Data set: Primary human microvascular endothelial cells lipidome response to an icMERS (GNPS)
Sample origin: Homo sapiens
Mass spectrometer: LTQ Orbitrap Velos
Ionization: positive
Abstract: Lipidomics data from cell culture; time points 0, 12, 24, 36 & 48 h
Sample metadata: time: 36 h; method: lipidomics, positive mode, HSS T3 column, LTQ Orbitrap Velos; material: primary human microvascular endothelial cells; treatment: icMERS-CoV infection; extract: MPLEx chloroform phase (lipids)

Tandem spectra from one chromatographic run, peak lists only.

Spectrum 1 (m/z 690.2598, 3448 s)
[184.0726, 999], [634.4077, 237], [633.4042, 209], [227.1989, 137], [578.3448, 131],
[577.3412, 129], [549.5233, 86], [283.2624, 81], [97.1004, 68], [95.0844, 47],
[671.6337, 44], [353.0809, 44], [330.1717, 40], [375.4014, 40], [217.2738, 39],
[175.0723, 37], [642.2002, 37], [297.8885, 35], [666.6370, 35], [229.2128, 35],
[216.9664, 35], [124.8898, 32], [109.0998, 31], [510.1454, 30]

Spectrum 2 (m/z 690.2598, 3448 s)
[633.5056, 999], [634.4953, 963], [672.7292, 749], [549.5103, 674], [671.7058, 436],
[184.0565, 255], [632.8225, 134], [304.0594, 112], [568.4805, 112], [377.3610, 108],
[654.6174, 104], [406.4332, 101], [407.4502, 100], [567.4277, 98], [577.4249, 95],
[673.5107, 93], [643.7390, 86], [615.5926, 85], [443.2624, 80], [578.5510, 76],
[444.3152, 73], [511.3134, 72], [365.3478, 72], [630.8224, 72], [644.7030, 72],
[227.2473, 69], [283.1730, 68], [433.4667, 64]

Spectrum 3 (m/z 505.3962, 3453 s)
[487.4821, 999], [489.5463, 120], [419.5129, 83], [421.4878, 82], [393.4078, 77],
[281.1902, 76], [123.1417, 71], [418.5009, 67], [469.5587, 64], [179.1651, 63],
[266.2915, 63], [151.1059, 62], [490.5560, 61], [447.4988, 61], [323.3497, 61],
[459.3881, 61], [235.2190, 57], [365.3509, 57], [449.3610, 56], [193.1613, 54],
[351.3930, 53], [309.3302, 49], [488.4924, 48], [379.4065, 47], [165.2075, 46],
[486.4407, 43], [445.4706, 42], [477.5088, 40]

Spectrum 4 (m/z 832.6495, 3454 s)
[184.0726, 999], [649.5101, 266], [309.2773, 168], [269.2462, 156], [146.9811, 115],
[627.5291, 48], [124.9992, 41], [773.4910, 36]

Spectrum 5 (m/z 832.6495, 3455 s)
[773.5744, 999], [649.5765, 130], [774.6889, 129], [184.0455, 95], [309.3421, 87],
[647.6251, 84], [789.6440, 77], [691.7867, 73], [269.2371, 69], [814.7629, 66],
[734.4995, 44], [815.8141, 34]

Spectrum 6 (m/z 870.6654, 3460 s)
[184.0726, 999], [309.2772, 618], [307.2620, 419], [311.2924, 31]

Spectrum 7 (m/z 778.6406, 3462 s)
[184.0728, 999], [185.0763, 396], [186.0771, 371], [388.2913, 357], [389.2962, 264],
[387.2878, 210], [187.0807, 88], [390.2741, 74], [391.2797, 71], [95.0848, 57],
[637.5560, 52], [97.1005, 49], [91.0536, 44], [93.0693, 42], [131.0854, 37],
[121.1010, 35], [392.2846, 33], [107.0850, 33], [109.1005, 32], [105.0691, 32],
[135.1164, 30]

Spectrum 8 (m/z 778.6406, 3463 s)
[637.5507, 999], [391.2731, 663], [390.2776, 546], [392.2606, 441], [760.5819, 293],
[421.4197, 248], [389.2922, 200], [388.2779, 181], [387.3231, 148], [403.3817, 146],
[184.0518, 89], [593.6499, 72], [439.3458, 66], [393.2888, 54], [720.6725, 54],
[185.0644, 38], [186.0519, 38], [385.2907, 37], [743.7561, 36]

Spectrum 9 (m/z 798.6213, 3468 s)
[184.0284, 999], [738.5665, 205], [185.0142, 175], [739.5251, 141], [755.5364, 102],
[186.0439, 42], [780.7126, 34], [614.6776, 30]

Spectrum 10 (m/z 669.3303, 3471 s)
[652.2206, 999], [295.2805, 681], [340.0557, 262], [277.3039, 101], [650.6056, 76],
[613.4529, 54]

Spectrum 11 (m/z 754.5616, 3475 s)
[365.2728, 999], [364.2885, 831], [390.3273, 502], [366.2251, 454], [736.5749, 397],
[391.2926, 392], [613.5749, 390], [389.3442, 225], [392.2590, 53], [735.6315, 40],
[711.5314, 34], [267.3270, 33], [266.3303, 32]

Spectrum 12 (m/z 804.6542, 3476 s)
[184.0725, 999], [185.0761, 280], [186.0769, 249], [619.5643, 50], [663.5313, 44],
[124.9991, 43], [187.0804, 43], [102.1275, 35], [95.0849, 32]

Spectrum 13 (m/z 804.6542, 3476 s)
[619.6371, 999], [663.6226, 329], [746.6949, 290], [745.6146, 157], [786.6436, 113],
[184.1001, 86], [761.6059, 67], [605.7045, 64], [787.7187, 59], [635.7088, 46],
[418.3646, 31], [185.1293, 31], [444.4667, 31]

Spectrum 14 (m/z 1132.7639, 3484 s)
[1114.8239, 999], [628.6148, 806], [952.8474, 218], [646.6157, 204], [970.8151, 195],
[790.7164, 135], [808.6544, 75], [564.6552, 47], [566.7335, 47], [969.7399, 39],
[567.6705, 34], [309.3546, 34], [720.5624, 31]

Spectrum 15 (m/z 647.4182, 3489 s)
[591.3575, 999], [535.2949, 813], [647.4198, 661], [479.2325, 377], [423.1707, 62]

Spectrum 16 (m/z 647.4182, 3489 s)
[591.4241, 999], [535.3591, 101]

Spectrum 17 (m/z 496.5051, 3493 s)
[496.5016, 999], [478.4953, 121], [184.0732, 82], [296.3307, 79], [440.2035, 71],
[422.4707, 58], [240.2308, 57], [268.2974, 52], [128.1061, 51], [384.1454, 50],
[109.1010, 46], [100.0752, 44], [240.2668, 40], [395.3857, 40]

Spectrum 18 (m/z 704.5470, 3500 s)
[563.5356, 999], [365.2879, 621], [391.3006, 469], [364.2881, 420], [686.5954, 357],
[366.2559, 339], [392.2718, 327], [390.2880, 267], [340.3040, 141], [341.3174, 95],
[339.2794, 91], [311.2672, 86], [314.2882, 80], [227.2041, 51], [313.2708, 48],
[315.2755, 46], [685.8707, 44]

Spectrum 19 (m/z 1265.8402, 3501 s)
[826.6674, 999], [1248.0989, 377], [825.7558, 177], [564.6486, 161], [658.6892, 160],
[307.3377, 144], [937.7924, 131], [1096.3168, 129], [1080.5184, 114], [622.7542, 95],
[958.8125, 92], [1235.8820, 87], [763.7827, 85], [827.6987, 82], [352.2946, 78],
[835.6829, 78], [947.6872, 78], [803.8442, 76], [496.5391, 74], [562.4947, 66],
[941.6196, 65], [632.8553, 65], [1020.7951, 64], [491.3655, 63], [1190.0668, 61],
[983.9169, 60], [737.4382, 59], [1019.7374, 57]

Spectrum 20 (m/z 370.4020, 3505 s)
[352.4120, 999], [353.3883, 170]

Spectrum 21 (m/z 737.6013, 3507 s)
[340.2925, 999], [481.3414, 937], [662.5237, 710], [540.3846, 316], [198.1318, 127],
[283.2503, 117], [422.4910, 115], [316.1463, 104], [366.3783, 91], [719.4644, 46],
[406.4483, 34], [705.6610, 30]

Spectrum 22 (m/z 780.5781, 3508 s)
[639.6241, 999], [391.3093, 457], [390.3487, 420], [392.2924, 207], [762.6381, 121]

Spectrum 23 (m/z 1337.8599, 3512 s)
[772.8162, 999], [770.7173, 365], [1320.0609, 345], [1117.1395, 252], [1134.9481, 215],
[797.5906, 212], [648.6003, 157], [566.6697, 155], [1176.1543, 143], [800.8986, 138],
[1051.9419, 96], [834.0406, 88], [440.5184, 84], [762.8146, 72], [786.6923, 72],
[971.5328, 70], [812.8630, 69], [1295.0321, 65], [955.0204, 63], [819.7554, 63],
[1303.1376, 61], [1319.4296, 56], [810.8586, 52], [568.6919, 51], [1055.1146, 50],
[973.1024, 50], [1035.5618, 49], [771.6938, 47]

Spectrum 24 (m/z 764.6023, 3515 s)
[184.0945, 999], [185.0839, 264], [186.0812, 101]

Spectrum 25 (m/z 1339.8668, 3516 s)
[772.6827, 999], [788.7677, 404], [1322.1448, 195], [774.7169, 150], [773.7070, 114],
[1136.7898, 86], [982.6379, 45], [762.7535, 44], [1119.0171, 43], [769.7242, 37],
[614.7899, 34], [800.8174, 34], [956.8075, 32], [788.1376, 32]

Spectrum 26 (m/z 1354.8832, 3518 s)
[788.7328, 999], [789.7298, 584], [566.7345, 120], [567.7428, 80], [787.8492, 46],
[786.8708, 30]

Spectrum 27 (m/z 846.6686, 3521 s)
[705.6176, 999], [661.6967, 773], [184.0364, 699], [788.6901, 416], [787.6270, 265],
[828.7222, 94], [786.6998, 83], [660.6765, 79], [659.7120, 67], [564.4069, 48],
[580.4500, 48], [829.8143, 44], [526.4224, 37]

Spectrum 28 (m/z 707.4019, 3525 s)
[351.3520, 999], [690.3069, 756], [322.0150, 435], [333.3521, 272], [688.9609, 51],
[566.6506, 36], [184.1752, 31]

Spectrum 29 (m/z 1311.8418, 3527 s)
[746.7362, 999], [788.7282, 822], [566.6702, 100], [1294.1155, 92], [309.3339, 89],
[772.9601, 77], [1090.8591, 71], [744.9146, 40], [747.3519, 37], [760.7873, 36],
[1051.8547, 36], [622.8180, 35], [946.9092, 32], [1108.8782, 30]

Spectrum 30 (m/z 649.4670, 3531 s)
[537.3417, 999], [536.3345, 551], [481.2449, 375], [593.4027, 268], [495.2634, 203],
[592.3971, 67], [439.2015, 65], [425.1856, 60], [480.2728, 55], [535.3318, 55],
[551.3253, 45]
